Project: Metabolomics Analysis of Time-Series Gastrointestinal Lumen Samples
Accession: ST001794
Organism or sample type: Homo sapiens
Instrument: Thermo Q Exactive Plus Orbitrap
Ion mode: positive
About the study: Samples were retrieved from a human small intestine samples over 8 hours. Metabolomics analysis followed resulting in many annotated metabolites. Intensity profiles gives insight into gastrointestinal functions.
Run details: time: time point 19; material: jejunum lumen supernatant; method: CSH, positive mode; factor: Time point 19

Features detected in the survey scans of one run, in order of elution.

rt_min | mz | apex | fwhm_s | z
11.24 | 556.8625 | 2.6e5 | 39 | -
11.24 | 880.8360 | 2.1e5 | 5 | -
11.24 | 304.2624 | 1.8e5 | 9 | -
11.24 | 170.1181 | 1.1e5 | 7 | -
11.24 | 844.8009 | 1.1e5 | 3 | -
11.24 | 342.8701 | 1.1e5 | 8 | -
11.24 | 360.3250 | 1.1e5 | 9 | -
11.25 | 422.3280 | 1.3e5 | 5 | -
11.25 | 873.7344 | 2.1e5 | 4 | 1
11.25 | 223.2174 | 9.3e4 | 4 | -
11.26 | 852.8053 | 5.1e5 | 4 | 1
11.26 | 227.2073 | 1.7e5 | 14 | -
11.26 | 922.8826 | 1.5e5 | 2 | 1
11.26 | 278.8945 | 1.0e5 | 5 | -
11.26 | 881.8386 | 1.0e5 | 3 | -
11.28 | 478.8456 | 1.7e5 | 30 | -
11.28 | 198.1967 | 1.5e5 | 5 | -
11.28 | 734.8267 | 1.4e5 | 2 | -
11.28 | 177.0222 | 1.0e5 | 3 | -
11.28 | 458.4222 | 9.4e4 | 3 | -
11.29 | 431.9188 | 1.3e5 | 3 | -
11.29 | 449.1557 | 1.0e5 | 12 | -
11.31 | 161.0268 | 1.1e5 | 3 | -
11.31 | 776.8139 | 1.0e5 | 3 | -
11.31 | 430.2451 | 2.8e5 | 15 | -
11.31 | 214.1163 | 1.9e5 | 9 | -
11.31 | 708.8265 | 9.6e4 | 8 | -
11.32 | 804.5500 | 2.4e5 | 15 | -
11.32 | 252.0467 | 2.3e5 | 15 | -
11.32 | 194.1182 | 1.8e5 | 19 | -
11.33 | 159.0271 | 1.5e5 | 4 | -
11.33 | 287.1802 | 1.0e5 | 11 | -
11.33 | 196.1810 | 1.7e5 | 29 | -
11.33 | 198.1966 | 1.4e5 | 4 | -
11.33 | 215.1058 | 1.3e5 | 6 | -
11.34 | 211.1944 | 2.8e5 | 18 | -
11.34 | 237.0767 | 2.0e5 | 16 | -
11.34 | 384.3685 | 1.0e5 | 4 | -
11.35 | 197.1681 | 1.2e5 | 12 | -
11.35 | 252.2331 | 1.0e5 | 7 | -
11.36 | 236.1686 | 1.5e5 | 5 | -
11.36 | 666.8383 | 1.4e5 | 13 | -
11.36 | 626.3510 | 1.3e5 | 4 | -
11.36 | 140.1269 | 1.2e5 | 3 | -
11.37 | 803.5468 | 4.8e5 | 15 | -
11.37 | 598.8506 | 3.6e5 | 117 | -
11.37 | 321.2606 | 1.3e5 | 5 | -
11.37 | 909.7897 | 1.1e5 | 2 | -
11.37 | 312.2549 | 9.6e4 | 3 | -
11.37 | 173.0792 | 2.1e5 | 12 | -
11.37 | 180.1027 | 1.4e5 | 5 | -
11.38 | 214.1131 | 2.1e5 | 5 | -
11.38 | 546.8331 | 1.7e5 | 11 | -
11.39 | 214.0644 | 1.4e5 | 7 | -
11.39 | 215.0358 | 1.0e5 | 10 | -
11.39 | 234.1161 | 8.9e4 | 9 | -
11.40 | 264.9299 | 1.2e5 | 2 | -
11.40 | 750.5615 | 1.0e5 | 5 | -
11.40 | 256.0474 | 1.0e5 | 15 | -
11.40 | 157.9914 | 9.8e4 | 20 | -
11.40 | 215.1515 | 9.1e4 | 27 | -
11.41 | 334.2366 | 1.7e5 | 15 | -
11.41 | 213.1920 | 1.3e5 | 4 | -
11.41 | 838.8405 | 1.0e5 | 9 | -
11.42 | 318.2417 | 4.3e5 | 37 | -
11.42 | 624.8504 | 1.7e5 | 4 | -
11.42 | 760.8257 | 1.5e5 | 2 | -
11.42 | 228.2335 | 9.9e4 | 6 | -
11.42 | 223.2173 | 8.8e4 | 7 | -
11.43 | 180.1602 | 1.1e5 | 4 | -
11.43 | 214.1249 | 1.1e5 | 7 | -
11.43 | 456.8580 | 9.5e4 | 2 | -
11.43 | 187.1269 | 8.6e4 | 22 | -
11.43 | 354.8960 | 1.8e5 | 31 | -
11.43 | 210.0592 | 1.7e5 | 8 | -
11.43 | 140.9977 | 1.3e5 | 10 | -
11.43 | 214.0555 | 9.4e4 | 6 | -
11.44 | 532.8599 | 1.0e5 | 12 | -
11.44 | 614.8213 | 9.8e4 | 6 | -
11.45 | 196.1624 | 1.3e5 | 4 | -
11.45 | 268.2280 | 1.1e5 | 6 | -
11.46 | 214.0679 | 1.9e5 | 9 | -
11.46 | 156.1390 | 1.2e5 | 3 | -
11.46 | 198.1775 | 3.6e5 | 34 | -
11.47 | 178.1345 | 1.4e5 | 2 | -
11.48 | 750.7160 | 4.3e5 | 4 | 1
11.48 | 142.9968 | 3.0e5 | 31 | -
11.48 | 1117.9177 | 2.5e5 | 5 | 1
11.48 | 534.4538 | 1.9e5 | 12 | 1
11.48 | 548.4696 | 1.5e5 | 2 | -
11.48 | 506.4228 | 1.1e5 | 5 | -
11.49 | 743.6136 | 4.3e5 | 8 | 1
11.49 | 466.8870 | 1.6e5 | 12 | -
11.49 | 196.1596 | 1.5e5 | 15 | -
11.49 | 694.8351 | 1.1e5 | 10 | -
11.49 | 213.1919 | 9.7e4 | 20 | -
11.49 | 159.0273 | 1.6e5 | 24 | -
11.49 | 602.8619 | 1.2e5 | 2 | -
11.50 | 410.8578 | 1.9e5 | 14 | -
11.50 | 422.3282 | 1.2e5 | 4 | -
